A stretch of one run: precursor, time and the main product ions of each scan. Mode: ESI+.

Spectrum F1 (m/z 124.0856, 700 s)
MZ           Rel. Int.
-------------------------
124.0850     1.000
106.9510     0.036
115.9624     0.033

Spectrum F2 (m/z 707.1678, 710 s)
MZ           Rel. Int.
-------------------------
707.1678     1.000
371.0957     0.124
341.0238     0.094
355.0735     0.094
115.0726     0.086
223.0441     0.077
223.0647     0.075
357.0638     0.073
285.0309     0.071
373.0920     0.071
372.1007     0.069
224.0704     0.067
402.7602     0.067
210.0304     0.065
216.1762     0.061
251.2341     0.061
510.8253     0.061
429.0846     0.059
358.0654     0.057
505.1000     0.049
431.0926     0.047
480.3328     0.047

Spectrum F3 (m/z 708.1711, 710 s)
MZ           Rel. Int.
-------------------------
708.1702     1.000
175.1329     0.158
140.0655     0.149
418.7962     0.118
300.0841     0.112
705.5320     0.112
97.0954      0.099
245.8423     0.096
706.1685     0.096
101.0837     0.093
168.0603     0.087
373.0985     0.081
164.9264     0.078
358.0651     0.078
706.4991     0.071
202.8947     0.068
571.3880     0.068
673.3220     0.068
627.4102     0.065
651.5419     0.065
168.0340     0.062
203.8907     0.062

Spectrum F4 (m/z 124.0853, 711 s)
MZ           Rel. Int.
-------------------------
124.0834     1.000
107.0600     0.058

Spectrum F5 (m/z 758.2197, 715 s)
MZ           Rel. Int.
-------------------------
758.2200     1.000
299.0600     0.885
281.0488     0.438
359.0302     0.392
504.1125     0.385
503.0993     0.373
167.0570     0.365
341.0195     0.346
225.0417     0.304
415.0463     0.304
361.0217     0.277
355.0639     0.254
429.0879     0.250
149.0422     0.235
239.0959     0.177
416.0381     0.177
345.9779     0.142
209.0126     0.127
306.9553     0.123
232.8526     0.119
272.9898     0.119
505.0918     0.119

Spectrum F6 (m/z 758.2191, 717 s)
MZ           Rel. Int.
-------------------------
758.2212     1.000
299.0599     0.617
503.1057     0.401
359.0264     0.397
149.0440     0.354
341.0151     0.321
344.9803     0.249
429.0880     0.238
430.0862     0.202
355.0708     0.199
225.0443     0.170
300.0587     0.166
415.0307     0.159
360.0258     0.155
239.0933     0.148
287.0051     0.148
282.0346     0.137
399.2502     0.134
157.1034     0.123
167.0481     0.123
301.0634     0.116
254.1828     0.108

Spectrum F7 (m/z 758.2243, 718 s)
MZ           Rel. Int.
-------------------------
758.2293     1.000
299.0580     0.697
359.0279     0.436
503.1045     0.416
239.0960     0.397
149.0434     0.381
167.0527     0.255
429.0759     0.245
358.0759     0.235
225.0349     0.232
282.0507     0.168
221.0902     0.161
241.0954     0.161
341.0190     0.161
355.0742     0.161
117.0871     0.155
301.0593     0.142
240.0903     0.139
266.9909     0.132
281.0537     0.129
504.0862     0.129
432.0818     0.123

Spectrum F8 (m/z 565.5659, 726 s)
MZ           Rel. Int.
-------------------------
565.5670     1.000
310.3129     0.548
282.2764     0.426
283.2871     0.159
327.3360     0.136
311.3083     0.131
299.3019     0.083
309.3250     0.080
281.2939     0.068
310.2483     0.034
485.3808     0.034
342.7714     0.033
333.9102     0.032
400.6986     0.030
519.2913     0.030
323.1877     0.027
338.3610     0.026
460.6900     0.026
117.0666     0.025
284.2849     0.025
481.3042     0.025
174.0097     0.023

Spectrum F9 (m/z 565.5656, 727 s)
MZ           Rel. Int.
-------------------------
565.5684     1.000
282.2787     0.411
310.3091     0.313
309.3262     0.184
311.3116     0.126
299.3004     0.077
327.3354     0.076
283.2833     0.048
281.2920     0.038
300.3114     0.023
422.4563     0.018
231.0642     0.017
80.9458      0.016
329.3439     0.016
82.9424      0.016
437.2891     0.015
264.8609     0.014
309.2852     0.014
534.3226     0.014
138.9032     0.014
269.0373     0.014
312.3124     0.014

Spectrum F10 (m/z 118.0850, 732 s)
MZ           Rel. Int.
-------------------------
118.0852     1.000
117.0685     0.109
117.1039     0.100
117.9587     0.100

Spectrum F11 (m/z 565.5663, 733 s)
MZ           Rel. Int.
-------------------------
565.5673     1.000
282.2789     0.473
310.3102     0.434
311.3113     0.119
327.3370     0.102
281.2955     0.096
299.3053     0.085
283.2823     0.084
309.3271     0.077
300.3136     0.022
328.3432     0.020
284.2839     0.019
283.2340     0.006
312.3136     0.006
299.2682     0.006
280.3170     0.006
283.7956     0.005
285.8079     0.005
419.9978     0.005
548.5542     0.005

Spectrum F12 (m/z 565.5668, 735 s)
MZ           Rel. Int.
-------------------------
565.5673     1.000
310.3096     0.517
282.2786     0.479
309.3271     0.104
327.3387     0.103
311.3130     0.097
299.3059     0.097
281.2925     0.083
283.2832     0.080
328.3430     0.028
284.2850     0.012
312.3174     0.012
300.3027     0.010
547.5527     0.007
282.2226     0.007
308.2951     0.006

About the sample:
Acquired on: maXis
Study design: Standards and controls accompanying a study of the metabolome of Belizean sediment. The runs include pure compound standards, a resin blank and sediment extracts made with different solvents.
Run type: standard
Method: maXis
Material: tiliroside
Project: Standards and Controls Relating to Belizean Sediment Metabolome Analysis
